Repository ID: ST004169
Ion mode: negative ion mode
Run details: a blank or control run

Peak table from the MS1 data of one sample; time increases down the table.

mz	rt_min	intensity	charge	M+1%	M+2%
177.988	3.31	1.0e5	-	-	-
266.031	3.31	7.8e4	-	-	-
273.088	3.35	1.3e5	-	-	-
212.009	3.35	1.3e5	-	-	-
161.017	3.38	1.3e5	-	-	-
144.974	3.38	1.1e5	-	-	-
234.024	3.38	9.2e4	-	-	-
141.936	3.41	1.3e5	-	-	-
293.053	3.41	1.3e5	-	-	-
357.047	3.41	1.1e5	-	-	-
278.042	3.41	1.0e5	-	-	-
291.026	3.41	1.0e5	-	-	-
254.248	3.41	9.6e4	-	-	-
302.042	3.41	9.0e4	-	-	-
149.944	3.41	8.4e4	-	-	-
407.263	3.41	8.3e4	-	-	-
301.010	3.45	1.6e5	-	-	-
265.147	3.45	1.5e5	-	-	-
173.993	3.45	1.4e5	-	-	-
327.037	3.45	1.2e5	-	-	-
155.045	3.45	1.2e5	-	-	-
124.960	3.45	1.2e5	-	-	-
131.011	3.45	1.0e5	-	-	-
98.965	3.45	8.7e4	-	-	-
186.996	3.45	8.6e4	-	-	-
125.013	3.45	8.1e4	-	-	-
141.091	3.45	7.5e4	-	-	-
221.020	3.48	1.5e5	-	-	-
178.024	3.48	1.4e5	-	-	-
303.037	3.48	1.3e5	-	-	-
200.028	3.48	1.3e5	-	-	-
235.009	3.48	1.2e5	-	-	-
260.042	3.48	1.0e5	-	-	-
182.011	3.48	8.3e4	-	-	-
137.509	3.52	1.5e5	-	-	-
208.039	3.52	1.5e5	-	-	-
114.055	3.52	1.5e5	-	-	-
204.988	3.52	1.1e5	-	-	-
131.033	3.52	1.0e5	-	-	-
185.028	3.55	1.1e5	-	-	-
114.935	3.59	1.3e5	-	-	-
102.063	3.59	1.3e5	-	-	-
122.006	3.59	8.5e4	-	-	-
377.036	3.59	8.0e4	-	-	-
237.004	3.62	1.4e5	-	-	-
96.976	3.62	1.3e5	-	-	-
218.023	3.62	1.2e5	-	-	-
95.024	3.62	1.1e5	-	-	-
271.227	3.62	9.7e4	-	-	-
268.010	3.62	9.2e4	-	-	-
280.235	3.62	8.5e4	-	-	-
305.005	3.65	1.6e5	-	-	-
251.024	3.65	1.1e5	-	-	-
258.005	3.65	8.7e4	-	-	-
316.021	3.65	8.7e4	-	-	-
293.041	3.65	8.1e4	-	-	-
239.139	3.68	1.5e5	-	-	-
90.008	3.68	1.4e5	-	-	-
138.942	3.68	1.2e5	-	-	-
211.036	3.68	1.2e5	-	-	-
148.009	3.68	1.2e5	-	-	-
175.014	3.68	1.1e5	-	-	-
296.031	3.68	9.6e4	-	-	-
170.995	3.71	1.3e5	-	-	-
90.026	3.71	1.3e5	-	-	-
125.005	3.71	1.3e5	-	-	-
149.059	3.71	7.0e4	-	-	-
139.013	3.75	1.3e5	-	-	-
183.003	3.75	1.3e5	-	-	-
306.037	3.75	8.8e4	-	-	-
116.024	3.75	8.3e4	-	-	-
159.101	3.78	1.3e5	-	-	-
205.007	3.78	1.2e5	-	-	-
180.522	3.78	1.1e5	-	-	-
275.042	3.78	8.8e4	-	-	-
351.027	3.81	1.4e5	-	-	-
199.096	3.81	1.3e5	-	-	-
92.024	3.81	1.2e5	-	-	-
248.032	3.81	1.1e5	-	-	-
266.031	3.81	1.0e5	-	-	-
259.010	3.81	9.7e4	-	-	-
131.011	3.81	9.2e4	-	-	-
193.512	3.81	8.7e4	-	-	-
163.060	3.81	8.7e4	-	-	-
186.996	3.85	1.1e5	-	-	-
242.031	3.85	1.1e5	-	-	-
119.033	3.85	1.0e5	-	-	-
140.034	3.85	9.3e4	-	-	-
173.080	3.85	8.8e4	-	-	-
395.045	3.85	8.8e4	-	-	-
167.053	3.88	8.9e4	-	-	-
123.018	3.91	1.5e5	-	-	-
269.247	3.91	1.3e5	-	-	-
289.010	3.95	1.3e5	-	-	-
101.006	3.98	1.4e5	-	-	-
90.008	3.98	1.2e5	-	-	-
212.009	3.98	1.2e5	-	-	-
256.036	4.01	1.4e5	-	-	-
160.060	4.01	1.4e5	-	-	-
260.042	4.01	1.2e5	-	-	-
123.001	4.01	1.2e5	-	-	-
162.029	4.01	1.1e5	-	-	-
285.270	4.01	9.4e4	-	-	-
142.014	4.01	8.4e4	-	-	-
409.053	4.04	1.6e5	-	-	-
198.012	4.04	1.6e5	-	-	-
138.939	4.04	1.6e5	-	-	-
225.024	4.04	1.5e5	-	-	-
178.014	4.04	1.4e5	-	-	-
112.014	4.04	1.2e5	-	-	-
249.999	4.04	1.0e5	-	-	-
258.005	4.04	9.4e4	-	-	-
122.006	4.04	7.5e4	-	-	-
204.018	4.08	1.5e5	-	-	-
116.078	4.08	1.2e5	-	-	-
182.011	4.08	1.0e5	-	-	-
303.037	4.08	9.3e4	-	-	-
241.047	4.08	8.9e4	-	-	-
232.046	4.08	8.6e4	-	-	-
150.042	4.08	8.5e4	-	-	-
199.036	4.11	1.2e5	-	-	-
173.044	4.11	1.1e5	-	-	-
210.079	4.11	9.1e4	-	-	-
152.993	4.11	8.8e4	-	-	-
125.013	4.11	8.6e4	-	-	-
164.016	4.14	1.4e5	-	-	-
83.012	4.14	8.7e4	-	-	-
149.943	4.14	7.3e4	-	-	-
172.014	4.17	9.0e4	-	-	-
103.997	4.17	8.1e4	-	-	-
169.909	4.17	6.8e4	-	-	-
297.152	4.21	1.1e5	-	-	-
157.964	4.21	9.0e4	-	-	-
153.029	4.24	1.4e5	-	-	-
159.001	4.24	1.4e5	-	-	-
296.043	4.24	1.3e5	-	-	-
290.042	4.24	1.2e5	-	-	-
232.025	4.24	1.2e5	-	-	-
112.050	4.24	1.1e5	-	-	-
212.074	4.24	9.7e4	-	-	-
276.015	4.24	8.8e4	-	-	-
233.040	4.24	8.2e4	-	-	-
204.015	4.28	1.2e5	-	-	-
162.996	4.28	9.9e4	-	-	-
235.009	4.28	9.9e4	-	-	-
199.096	4.28	9.7e4	-	-	-
163.060	4.28	8.9e4	-	-	-
193.025	4.31	1.3e5	-	-	-
211.036	4.34	1.2e5	-	-	-
242.175	4.34	1.1e5	-	-	-
184.936	4.34	1.0e5	-	-	-
210.041	4.34	7.1e4	-	-	-
114.935	4.38	1.1e5	-	-	-
149.976	4.38	9.9e4	-	-	-
306.037	4.38	9.0e4	-	-	-
137.509	4.41	1.4e5	-	-	-
131.033	4.41	1.1e5	-	-	-
112.022	4.41	8.7e4	-	-	-
212.010	4.44	1.4e5	-	-	-
126.054	4.44	1.4e5	-	-	-
166.024	4.44	1.2e5	-	-	-
171.517	4.44	8.8e4	-	-	-
112.986	4.44	7.9e4	-	-	-
312.026	4.44	7.8e4	-	-	-
155.045	4.44	7.1e4	-	-	-
395.026	4.47	9.5e4	-	-	-
141.091	4.50	1.1e5	-	-	-
225.043	4.50	1.1e5	-	-	-
237.015	4.50	9.8e4	-	-	-
277.994	4.50	6.7e4	-	-	-
155.992	4.53	1.2e5	-	-	-
212.074	4.53	8.2e4	-	-	-
167.008	4.56	1.3e5	-	-	-
253.085	4.56	9.2e4	-	-	-
258.005	4.56	8.4e4	-	-	-
327.037	4.60	1.2e5	-	-	-
268.010	4.60	1.2e5	-	-	-
173.117	4.60	1.1e5	-	-	-
184.060	4.60	1.0e5	-	-	-
238.046	4.60	8.8e4	-	-	-
116.078	4.60	8.2e4	-	-	-
211.025	4.64	1.2e5	-	-	-
357.048	4.64	1.1e5	-	-	-
152.070	4.64	1.1e5	-	-	-
162.029	4.64	7.8e4	-	-	-
124.002	4.64	7.3e4	-	-	-
316.021	4.64	7.3e4	-	-	-
406.042	4.67	9.0e4	-	-	-
164.679	4.67	8.2e4	-	-	-
153.019	4.70	1.3e5	-	-	-
151.050	4.70	1.3e5	-	-	-
242.031	4.70	1.2e5	-	-	-
393.058	4.70	1.1e5	-	-	-
297.027	4.70	9.7e4	-	-	-
337.021	4.70	9.5e4	-	-	-
216.015	4.70	9.5e4	-	-	-
218.023	4.70	8.8e4	-	-	-
293.042	4.70	7.3e4	-	-	-
270.026	4.77	1.3e5	-	-	-
265.147	4.77	1.1e5	-	-	-
